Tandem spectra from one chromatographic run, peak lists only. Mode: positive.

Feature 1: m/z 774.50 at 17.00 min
m/z (Th)|rel. int.
768.452|8.5
767.472|13.0
761.588|11.3
761.400|8.7
760.583|29.8
759.575|54.1
759.225|13.2
758.568|100.0
758.220|16.0
756.492|8.4
753.487|12.4
752.461|10.7
751.471|17.1
617.182|25.8
616.179|66.7
582.295|22.0
560.302|8.1
559.304|14.2
558.295|43.9
542.324|7.5
499.219|8.2
184.073|68.3

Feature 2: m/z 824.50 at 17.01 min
m/z (Th)|rel. int.
822.534|19.9
821.532|23.5
820.515|26.3
819.313|16.7
817.459|37.4
816.488|37.6
810.612|29.1
808.588|24.3
808.497|20.6
808.026|19.4
806.552|16.7
776.058|17.7
766.015|25.7
655.131|21.8
654.129|39.4
617.178|27.0
616.179|92.3
582.291|55.3
559.299|22.9
558.295|100.0
542.323|22.4
429.372|20.5

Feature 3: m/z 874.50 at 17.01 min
m/z (Th)|rel. int.
862.405|4.5
858.568|5.2
853.419|4.6
752.060|6.2
750.066|5.0
618.186|6.9
617.173|21.4
616.177|57.6
606.303|4.6
584.297|5.6
583.304|12.4
582.299|35.2
566.321|18.5
560.301|9.0
559.303|33.8
558.299|100.0
544.336|6.8
543.324|14.4
542.327|40.4
523.222|5.1
520.344|8.1
499.223|10.6

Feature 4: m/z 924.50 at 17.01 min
m/z (Th)|rel. int.
919.499|8.8
918.519|11.6
917.991|8.1
915.936|9.1
908.460|7.7
901.440|9.3
618.185|13.8
617.172|38.7
616.179|100.0
614.193|9.5
606.293|9.0
584.303|11.4
583.297|24.5
582.295|52.7
566.319|18.9
560.302|14.6
559.304|40.0
558.296|95.7
543.324|9.3
542.322|32.0
523.230|8.3
499.211|9.5

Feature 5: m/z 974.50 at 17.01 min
m/z (Th)|rel. int.
971.372|10.9
968.349|10.5
967.558|11.6
967.365|10.1
966.498|15.6
966.352|9.8
965.345|18.4
965.243|9.8
964.385|13.1
964.335|13.5
963.676|11.1
962.652|11.9
654.129|14.8
617.185|29.3
616.178|79.9
583.294|20.1
582.293|55.5
566.314|14.3
559.300|25.8
558.296|100.0
542.319|38.3
520.339|18.7

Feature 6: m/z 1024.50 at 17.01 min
m/z (Th)|rel. int.
1022.613|14.1
1021.616|16.1
1020.602|10.5
1012.349|9.1
1010.583|11.4
1009.638|8.9
1006.556|9.8
1004.328|8.5
617.182|23.0
616.173|53.5
606.296|8.6
583.298|21.0
582.295|56.3
566.331|14.7
560.295|17.9
559.289|30.4
558.296|100.0
545.338|9.8
544.331|24.1
542.328|23.2
521.344|24.6
520.340|98.2

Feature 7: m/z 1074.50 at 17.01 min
m/z (Th)|rel. int.
1066.681|8.0
1065.676|23.5
1064.689|56.3
1063.675|100.0
1062.658|16.7
1061.661|26.1
617.186|8.0
616.177|12.1
583.295|6.1
582.299|19.1
566.328|5.9
560.295|4.4
559.296|14.1
558.299|41.7
545.343|4.8
544.341|16.9
543.330|5.1
542.321|10.4
520.342|12.6

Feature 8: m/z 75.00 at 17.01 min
m/z (Th)|rel. int.
73.061|8.4
72.080|9.6
69.044|12.7
61.027|6.7
60.080|7.7
60.048|7.0
59.048|100.0
58.065|5.3
53.001|12.1

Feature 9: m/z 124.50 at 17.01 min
m/z (Th)|rel. int.
122.095|6.6
121.088|7.9
121.030|14.8
119.092|8.2
118.087|100.0
114.091|13.3
109.012|4.9
107.078|5.2
103.060|12.0
100.072|5.6
91.054|7.5
79.055|10.0
78.037|5.0
77.039|7.1
73.065|20.0
72.082|11.2
70.068|5.2
65.039|11.1
59.073|14.3
59.049|28.1
58.066|41.7
57.072|5.5

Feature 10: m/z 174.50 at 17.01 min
m/z (Th)|rel. int.
170.096|21.4
165.120|12.5
163.129|16.7
162.112|20.8
161.098|12.5
158.156|100.0
156.081|18.4
150.029|36.6
149.063|16.6
149.025|65.3
146.063|16.4
135.099|26.6
135.045|50.7
133.065|13.2
130.068|18.0
122.036|12.7
121.029|18.0
109.099|14.2
98.987|15.1
93.067|15.3
73.066|17.6
68.996|12.6

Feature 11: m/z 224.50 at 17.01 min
m/z (Th)|rel. int.
222.110|25.6
221.187|20.2
220.176|37.6
219.171|26.0
211.202|19.8
208.030|17.6
207.031|29.5
205.156|87.6
201.126|18.0
177.126|25.9
177.051|41.0
173.080|36.0
165.055|24.5
163.081|19.4
159.063|35.2
155.074|18.3
149.022|100.0
133.089|33.8
129.066|23.9
121.029|18.8
93.069|31.7
91.052|24.6

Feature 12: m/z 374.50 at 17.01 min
m/z (Th)|rel. int.
372.319|33.2
368.171|20.1
367.156|94.9
366.295|32.0
365.291|92.1
365.234|17.1
365.169|20.5
355.071|28.3
354.292|40.5
353.188|18.2
352.195|23.2
351.186|100.0
341.282|18.8
333.212|59.1
327.245|19.9
175.133|30.9
173.155|29.7
165.091|21.8
149.024|72.0
119.049|27.0
103.075|33.1
59.050|31.3

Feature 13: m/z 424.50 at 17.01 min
m/z (Th)|rel. int.
422.323|100.0
420.336|23.0
419.232|18.8
414.298|36.8
413.290|18.2
410.336|21.4
409.328|36.1
408.291|33.3
406.286|21.2
405.273|21.9
403.307|22.5
403.247|50.4
397.306|19.1
390.277|22.1
373.276|23.0
357.283|39.3
335.260|20.5
295.099|29.5
273.216|19.5
249.180|19.8
221.084|34.9
149.020|18.5

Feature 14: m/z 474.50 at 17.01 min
m/z (Th)|rel. int.
468.339|11.3
467.347|9.8
466.343|40.4
465.340|100.0
461.270|7.5
460.275|12.2
445.118|20.7
429.085|17.4
369.126|6.9
342.015|7.7
341.017|18.2
337.273|22.5
273.206|8.1
233.173|6.9
221.086|11.3
215.163|24.4
207.031|8.5
184.072|8.8
175.133|10.3
157.121|58.7
99.081|18.0
57.033|19.7

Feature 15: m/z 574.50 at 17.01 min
m/z (Th)|rel. int.
570.346|9.2
569.345|29.8
568.340|68.1
567.324|17.7
566.323|29.0
561.301|10.7
560.300|35.6
559.301|63.8
558.295|100.0
550.328|7.8
525.221|6.0
524.228|10.5
523.225|33.0
520.340|6.2
508.256|4.3
507.249|13.6
501.223|8.4
500.229|18.8
499.223|51.5
184.074|21.9
104.106|26.7
86.095|4.2

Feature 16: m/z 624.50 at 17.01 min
m/z (Th)|rel. int.
618.184|20.2
617.182|61.8
616.176|100.0
615.182|4.2
614.183|9.6
606.296|5.0
558.168|5.1
557.162|8.4

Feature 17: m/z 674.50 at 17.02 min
m/z (Th)|rel. int.
672.142|4.6
661.285|4.6
655.135|6.6
654.131|18.4
638.160|4.5
618.177|10.2
617.178|45.6
616.174|100.0
614.180|5.6
610.139|6.2

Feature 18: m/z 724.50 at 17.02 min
m/z (Th)|rel. int.
722.118|11.8
711.429|9.9
707.437|12.3
703.133|9.6
702.134|42.3
701.144|60.6
700.132|11.9
674.141|11.1
673.148|21.5
672.141|10.4
657.135|15.1
656.129|54.8
655.136|100.0
654.125|30.7
648.090|12.0
617.179|30.0
616.176|63.8
611.144|32.5
610.139|11.2
582.291|22.9
559.299|12.6
558.293|37.7

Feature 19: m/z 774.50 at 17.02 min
m/z (Th)|rel. int.
772.475|8.1
770.507|12.3
767.473|13.1
763.422|9.9
762.417|8.4
761.583|12.2
760.580|32.5
760.075|11.0
759.570|51.5
759.234|8.4
758.570|100.0
758.212|11.0
757.411|7.8
756.540|10.5
751.454|22.5
751.410|8.0
617.177|22.7
616.176|54.7
582.297|24.9
559.296|18.1
558.294|42.0
184.072|65.1

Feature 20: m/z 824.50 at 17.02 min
m/z (Th)|rel. int.
820.514|38.9
817.484|35.2
816.471|50.0
814.545|21.4
811.583|16.9
810.524|23.5
809.586|13.9
808.593|22.8
806.566|19.1
804.534|15.4
750.067|13.4
655.125|17.2
654.135|20.5
617.182|28.7
616.178|100.0
582.294|46.0
560.306|13.5
559.301|25.9
558.299|100.0
542.321|15.7
429.371|13.1
165.092|13.4

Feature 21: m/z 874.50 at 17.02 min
m/z (Th)|rel. int.
866.065|8.9
864.482|7.2
863.419|10.9
862.619|7.9
860.598|7.2
858.569|7.2
854.518|8.4
617.180|34.6
616.174|69.0
583.297|19.2
582.293|40.7
567.319|10.6
566.323|20.9
560.303|14.1
559.292|34.6
558.295|100.0
544.335|8.1
543.318|12.4
542.321|59.3
520.341|9.9
500.241|8.1
499.219|7.7

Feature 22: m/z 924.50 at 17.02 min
m/z (Th)|rel. int.
919.548|8.3
919.457|10.0
915.449|9.7
910.515|8.0
909.457|8.2
904.564|9.1
903.984|11.0
903.414|7.4
766.026|8.1
617.178|37.9
616.174|100.0
614.186|8.6
606.303|13.8
583.298|22.1
582.294|50.6
566.313|8.9
560.294|11.6
559.293|27.3
558.293|88.7
543.325|10.5
542.322|25.7
499.219|10.9

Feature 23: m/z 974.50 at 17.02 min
m/z (Th)|rel. int.
971.590|18.0
969.395|9.9
968.360|11.5
966.363|26.2
965.327|16.9
964.324|13.7
960.473|10.8
954.466|10.1
952.585|9.5
654.130|10.8
617.183|27.1
616.176|66.4
584.299|11.2
583.309|14.5
582.292|55.6
566.329|15.2
560.291|12.7
559.299|30.5
558.297|100.0
543.319|9.4
542.320|38.4
520.347|10.3

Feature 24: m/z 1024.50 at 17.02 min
m/z (Th)|rel. int.
1022.648|10.0
1021.637|18.5
1016.651|8.1
1016.432|9.1
1009.467|8.7
1008.625|9.0
1006.440|8.4
1002.575|10.5
617.184|23.3
616.176|64.2
584.303|10.0
583.298|15.7
582.294|55.6
566.316|21.6
560.294|17.0
559.299|36.4
558.299|100.0
545.339|13.1
544.333|22.9
542.320|26.5
521.340|21.4
520.340|79.4

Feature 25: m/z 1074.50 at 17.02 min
m/z (Th)|rel. int.
1066.667|5.4
1065.683|26.1
1064.678|67.0
1063.678|100.0
1062.716|4.8
1062.651|12.1
1061.642|20.9
1057.569|4.4
617.190|10.3
616.174|21.1
584.294|4.3
583.305|7.3
582.295|27.0
566.310|4.5
560.305|7.0
559.296|17.3
558.293|50.3
545.339|4.5
544.340|18.9
543.330|6.2
542.319|11.7
520.344|14.4

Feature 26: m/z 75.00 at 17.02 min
m/z (Th)|rel. int.
72.085|6.6
71.067|6.1
69.044|20.0
61.029|10.6
60.052|9.4
59.049|100.0
56.051|4.8
55.053|10.8
53.038|8.0
53.001|14.9

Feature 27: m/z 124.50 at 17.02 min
m/z (Th)|rel. int.
121.090|13.5
121.029|13.1
119.090|7.4
118.087|100.0
114.090|7.6
111.043|6.3
109.076|5.8
108.079|9.8
107.076|5.7
92.049|6.8
91.054|8.3
84.081|6.5
81.070|7.8
78.034|7.0
77.039|10.8
73.065|12.2
72.080|16.3
65.039|19.9
59.071|30.1
59.049|35.5
58.065|80.1
55.053|5.9

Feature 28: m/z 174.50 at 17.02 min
m/z (Th)|rel. int.
171.104|14.6
170.094|20.5
167.075|15.9
163.042|19.3
162.115|32.1
158.154|100.0
158.101|23.3
153.066|16.6
152.141|27.6
150.022|13.1
149.022|46.7
141.069|12.6
135.094|17.0
135.043|64.6
133.063|37.6
121.072|14.8
117.061|14.6
107.049|20.9
105.066|18.4
102.091|14.7
91.053|16.6
57.069|13.6

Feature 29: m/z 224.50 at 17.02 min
m/z (Th)|rel. int.
220.181|27.1
219.171|16.8
217.107|37.8
214.090|19.1
209.163|17.0
207.164|19.2
206.163|15.7
205.157|100.0
203.143|19.7
175.140|19.2
173.083|21.3
169.101|18.5
165.056|38.1
159.064|40.0
149.023|85.0
145.102|19.1
140.999|23.1
133.100|18.8
119.048|16.4
93.069|21.5
79.052|16.8
73.063|24.0

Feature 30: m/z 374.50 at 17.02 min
m/z (Th)|rel. int.
372.309|42.8
371.314|18.1
367.153|77.6
365.291|100.0
358.281|18.8
355.284|19.4
355.077|33.0
354.289|61.7
353.276|19.9
352.213|25.7
351.193|74.6
333.208|23.4
329.255|18.7
327.252|18.6
293.214|28.3
175.134|25.2
173.153|23.0
149.023|72.1
147.116|21.9
119.050|23.4
103.075|45.4
59.049|36.5

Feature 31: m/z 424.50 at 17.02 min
m/z (Th)|rel. int.
422.324|100.0
422.274|19.6
421.290|33.4
410.295|25.7
409.306|34.9
407.287|19.1
406.334|18.4
406.272|26.4
405.172|19.1
404.246|20.3
403.250|49.2
387.181|19.2
375.295|21.4
369.279|20.7
367.253|26.2
357.281|20.4
345.277|18.8
339.264|19.2
221.086|20.4
191.136|18.8
149.024|18.7
133.088|17.7

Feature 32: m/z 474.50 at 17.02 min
m/z (Th)|rel. int.
468.344|19.7
466.345|42.2
465.344|100.0
461.319|9.7
460.284|14.6
457.260|8.4
445.121|19.5
430.088|7.5
429.094|9.7
427.320|9.2
369.122|9.9
341.017|23.0
337.273|19.8
295.106|7.1
273.207|7.3
215.165|21.3
184.074|14.4
175.135|8.7
157.122|58.9
147.066|8.0
99.080|18.3
57.033|20.3

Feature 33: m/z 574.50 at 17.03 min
m/z (Th)|rel. int.
570.342|9.4
569.344|28.9
568.338|68.5
567.320|16.4
566.323|27.0
561.301|9.0
560.297|36.0
559.298|68.0
558.294|100.0
550.329|7.2
525.230|4.9
524.228|10.6
523.225|34.4
520.339|5.3
507.250|11.9
501.229|7.6
500.225|22.6
499.223|52.5
184.074|19.9
104.106|27.3
86.095|4.3

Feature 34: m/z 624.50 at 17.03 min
m/z (Th)|rel. int.
619.180|4.2
618.182|19.5
617.180|63.0
616.174|100.0
615.181|4.7
614.183|10.7
606.296|5.6
558.298|4.5
558.166|4.4
557.162|8.7

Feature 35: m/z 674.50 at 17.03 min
m/z (Th)|rel. int.
672.140|4.3
661.285|5.7
655.134|6.8
654.129|18.4
638.158|4.5
618.184|15.9
617.179|80.4
616.174|100.0
614.181|6.3
610.141|6.1

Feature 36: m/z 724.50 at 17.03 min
m/z (Th)|rel. int.
722.118|10.7
707.432|18.2
702.141|34.5
701.146|64.8
700.137|10.9
692.094|13.1
674.141|11.0
673.144|26.1
657.135|15.2
656.136|48.8
655.139|100.0
654.131|28.0
618.178|11.3
617.181|34.8
616.178|78.5
612.147|17.1
611.145|34.6
610.147|19.2
583.296|12.2
582.296|23.6
559.308|14.3
558.295|37.5

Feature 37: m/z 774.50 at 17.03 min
m/z (Th)|rel. int.
768.369|6.4
767.472|6.5
763.469|9.0
761.589|13.3
760.582|28.9
759.567|44.4
759.211|8.7
758.570|100.0
758.214|12.0
751.459|15.8
737.452|6.5
618.179|6.3
617.179|27.9
616.177|56.6
614.175|6.7
606.303|7.0
583.303|8.3
582.294|19.8
559.297|15.0
558.289|42.7
542.317|7.6
184.073|56.3

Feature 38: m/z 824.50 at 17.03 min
m/z (Th)|rel. int.
821.522|28.3
820.514|25.3
817.480|20.6
816.472|18.6
814.530|14.9
810.605|20.8
810.514|12.6
809.598|13.8
808.545|35.7
807.415|14.5
806.565|16.1
766.023|17.7
654.131|21.4
617.183|32.8
616.181|85.5
582.300|43.3
559.303|23.5
558.296|100.0
542.325|20.7
499.217|14.3
429.371|14.9
184.073|17.0

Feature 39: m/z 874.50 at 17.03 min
m/z (Th)|rel. int.
871.367|7.7
870.940|7.1
867.526|7.4
856.527|9.2
855.291|8.7
852.509|9.8
750.050|8.9
617.174|24.1
616.175|84.5
584.302|8.1
583.291|17.2
582.299|46.7
566.317|15.3
560.299|13.8
559.295|33.2
558.296|100.0
544.338|8.7
543.325|12.3
542.319|44.2
523.222|9.8
520.333|9.2
499.221|9.2

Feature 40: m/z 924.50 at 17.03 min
m/z (Th)|rel. int.
918.639|7.5
913.544|10.4
911.387|7.7
908.499|7.5
654.131|7.6
618.190|12.2
617.180|46.6
616.177|100.0
614.190|9.1
606.302|9.0
583.301|20.7
582.296|73.6
567.337|8.5
566.330|14.1
560.298|10.5
559.295|21.4
558.296|97.4
544.339|8.8
543.323|7.6
542.323|27.5
520.340|14.9
499.229|11.5

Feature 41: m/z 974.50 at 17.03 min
m/z (Th)|rel. int.
970.389|10.4
967.377|15.0
966.358|16.8
965.517|11.0
965.350|10.3
964.567|11.5
964.338|19.2
960.177|12.5
954.573|8.5
655.146|13.0
654.129|19.0
638.170|8.5
617.180|33.0
616.175|71.2
583.298|19.6
582.294|56.0
566.317|16.4
560.310|12.1
559.297|30.6
558.296|100.0
542.321|28.7
520.342|15.9

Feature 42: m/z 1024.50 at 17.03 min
m/z (Th)|rel. int.
1021.630|7.4
1016.636|9.3
1014.417|10.0
1012.039|9.3
1009.407|9.0
1004.283|10.8
1002.585|8.8
617.184|20.3
616.179|50.0
615.195|7.2
583.300|19.6
582.295|39.5
566.321|13.0
560.301|14.1
559.298|30.7
558.297|100.0
544.342|15.9
543.327|10.3
542.326|28.0
521.346|16.5
520.342|54.7
499.218|9.5

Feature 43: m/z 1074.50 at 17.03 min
m/z (Th)|rel. int.
1068.556|4.5
1065.690|17.7
1064.679|70.8
1063.676|100.0
1062.661|20.6
1062.552|5.1
1061.715|4.2
1061.666|15.7
1060.652|4.7
654.139|4.2
617.182|14.3
616.179|24.6
584.300|4.1
583.300|8.3
582.300|28.7
566.320|7.2
560.303|5.7
559.297|20.7
558.297|49.1
544.341|17.2
542.321|11.3
520.340|20.4

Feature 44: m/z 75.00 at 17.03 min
m/z (Th)|rel. int.
72.080|5.1
69.045|17.4
61.030|9.4
60.080|6.2
60.049|6.9
59.049|100.0
57.033|4.6
53.002|11.8

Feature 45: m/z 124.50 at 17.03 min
m/z (Th)|rel. int.
122.099|5.5
121.028|16.3
120.081|4.6
119.088|10.8
118.085|100.0
114.090|10.7
109.075|4.9
108.081|10.9
100.074|4.7
93.057|7.4
91.055|6.5
79.055|7.8
77.040|6.5
73.065|12.2
72.081|10.4
65.038|9.2
60.046|5.3
59.072|17.4
59.049|29.9
58.065|32.4
57.070|6.4

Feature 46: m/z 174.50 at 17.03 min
m/z (Th)|rel. int.
172.162|13.7
170.095|27.3
169.068|18.9
167.072|15.6
164.137|16.1
162.115|35.8
161.097|13.9
158.153|100.0
158.094|15.9
152.139|13.6
150.026|14.1
149.111|14.0
149.021|61.0
141.044|17.2
135.103|31.0
135.042|40.1
131.082|22.1
128.062|13.5
112.894|14.5
107.048|19.5
102.089|14.7
93.066|14.1

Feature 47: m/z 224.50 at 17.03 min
m/z (Th)|rel. int.
222.113|16.0
220.180|22.1
219.175|31.4
217.106|19.3
215.095|11.3
209.156|26.7
207.035|27.9
205.158|100.0
194.100|13.3
181.111|12.4
177.129|11.9
177.056|12.7
173.078|19.6
165.052|22.6
159.066|19.6
149.022|66.6
141.000|12.1
133.099|12.0
129.072|14.9
93.069|16.0
91.054|19.1
73.065|14.3

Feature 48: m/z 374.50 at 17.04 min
m/z (Th)|rel. int.
372.316|34.0
371.230|38.8
371.115|21.8
369.151|27.4
367.154|100.0
366.296|26.0
365.290|87.2
365.168|25.1
361.236|20.2
357.282|19.4
356.078|21.4
355.075|29.1
354.288|34.5
351.191|97.3
333.229|44.2
309.203|21.7
293.209|32.0
192.143|21.3
175.135|40.9
149.025|72.6
103.075|51.0
59.050|37.7

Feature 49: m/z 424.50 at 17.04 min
m/z (Th)|rel. int.
422.323|100.0
421.333|16.0
421.283|14.5
419.231|16.0
410.335|13.7
410.224|13.7
409.281|19.0
408.310|13.6
407.283|19.5
406.269|16.8
404.250|21.5
403.254|47.1
401.227|16.7
361.272|14.8
359.300|14.7
357.280|13.3
331.260|18.9
295.103|17.5
185.122|19.2
171.123|13.6
149.023|16.0
112.896|15.5

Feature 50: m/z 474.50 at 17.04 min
m/z (Th)|rel. int.
468.341|23.8
467.348|10.4
466.350|37.2
465.344|100.0
461.319|8.4
460.285|9.9
445.124|19.5
429.088|16.0
369.121|8.0
341.019|21.5
337.272|21.9
273.205|9.1
221.085|8.8
215.167|22.4
207.032|7.8
184.073|12.8
175.131|11.2
157.123|56.9
147.063|8.8
117.090|7.3
99.079|15.6
57.032|18.2

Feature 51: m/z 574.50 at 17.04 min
m/z (Th)|rel. int.
570.347|8.6
569.344|25.9
568.339|59.6
567.321|16.9
566.321|26.4
561.300|8.6
560.298|41.2
559.298|56.8
558.293|100.0
550.328|6.6
525.219|5.5
524.228|10.0
523.222|32.5
520.339|10.9
508.246|4.2
507.248|13.8
501.222|8.4
500.227|16.7
499.223|45.3
184.074|19.6
104.106|24.9
86.095|4.1

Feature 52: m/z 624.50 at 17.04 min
m/z (Th)|rel. int.
618.181|12.1
617.178|46.1
616.173|100.0
614.182|8.2
606.294|4.4
557.160|7.1

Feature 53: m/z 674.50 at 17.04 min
m/z (Th)|rel. int.
672.137|5.8
661.281|7.0
655.135|8.9
654.131|24.7
638.155|5.8
618.182|16.9
617.179|51.4
616.175|100.0
614.182|7.3
610.140|7.6
582.289|4.2

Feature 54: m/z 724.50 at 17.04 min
m/z (Th)|rel. int.
722.127|12.2
711.431|9.4
710.428|12.0
707.435|11.3
702.147|34.3
701.144|63.4
700.145|12.1
692.099|12.6
676.119|15.0
674.143|14.1
673.152|24.6
657.142|13.1
656.140|47.6
655.140|100.0
654.135|29.8
648.095|10.1
617.183|35.6
616.181|76.2
611.144|33.0
610.143|10.5
582.296|25.7
558.293|36.0

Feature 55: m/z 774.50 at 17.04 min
m/z (Th)|rel. int.
770.501|9.5
767.456|11.6
767.315|7.0
764.473|9.4
762.415|6.9
761.584|10.5
760.586|26.6
760.070|13.4
759.565|43.6
759.232|11.2
758.569|100.0
757.214|7.3
755.470|9.4
753.467|7.2
752.474|7.8
751.457|14.9
617.179|31.0
616.176|51.4
582.299|14.3
559.301|9.6
558.294|35.3
184.073|48.0

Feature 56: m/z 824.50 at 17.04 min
m/z (Th)|rel. int.
821.539|19.3
821.399|17.2
820.518|48.6
817.465|25.3
816.479|38.6
814.544|24.3
809.489|21.3
808.574|16.2
808.492|14.5
806.562|17.9
802.440|14.4
768.022|15.8
766.016|15.7
654.145|21.5
617.179|33.7
616.172|100.0
582.293|33.9
560.293|15.3
559.298|17.1
558.292|70.9
499.217|15.1
184.072|17.1

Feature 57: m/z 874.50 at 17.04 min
m/z (Th)|rel. int.
872.141|5.6
870.400|6.9
868.078|5.8
862.372|6.3
856.574|7.1
853.419|7.8
618.178|10.3
617.177|30.2
616.175|70.8
615.202|6.3
614.170|7.2
583.288|10.5
582.294|44.1
567.330|7.7
566.317|18.8
560.299|10.4
559.298|31.3
558.295|100.0
543.319|10.5
542.318|39.3
520.343|9.6
499.218|13.3

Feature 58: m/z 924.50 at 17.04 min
m/z (Th)|rel. int.
921.303|12.3
919.990|9.7
918.654|8.9
914.491|8.6
903.182|8.2
902.444|10.0
901.935|9.6
866.217|8.3
618.179|13.2
617.172|47.6
616.175|100.0
614.177|8.5
584.302|11.2
583.296|17.9
582.290|62.1
566.316|9.2
560.298|16.8
559.292|27.1
558.292|81.2
542.315|15.8
523.211|7.8
499.223|7.9

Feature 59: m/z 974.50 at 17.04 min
m/z (Th)|rel. int.
968.623|13.2
967.610|9.5
967.402|10.1
966.377|15.6
965.378|9.5
964.370|13.0
963.455|9.8
959.483|9.2
956.034|9.8
954.382|10.6
655.138|10.0
654.143|13.4
618.173|9.7
617.179|24.5
616.177|86.7
583.303|15.3
582.295|53.4
560.303|14.6
559.307|25.9
558.300|100.0
542.318|25.5
520.340|14.3

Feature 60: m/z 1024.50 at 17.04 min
m/z (Th)|rel. int.
1021.366|11.2
1016.594|8.8
1016.451|7.7
1014.602|8.9
1009.333|7.6
1008.561|7.6
1008.414|7.7
1007.529|7.6
617.179|29.6
616.173|57.0
584.302|9.0
583.299|17.8
582.296|46.9
566.320|16.4
560.299|14.3
559.295|34.4
558.297|100.0
544.331|11.3
543.330|9.5
542.329|20.5
521.346|11.5
520.337|53.8

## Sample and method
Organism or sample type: Homo sapiens
MS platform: TripleTOF 5600+
Method: SWATH positive mode
Material: serum
Clinical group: NASH without carcinoma
Title: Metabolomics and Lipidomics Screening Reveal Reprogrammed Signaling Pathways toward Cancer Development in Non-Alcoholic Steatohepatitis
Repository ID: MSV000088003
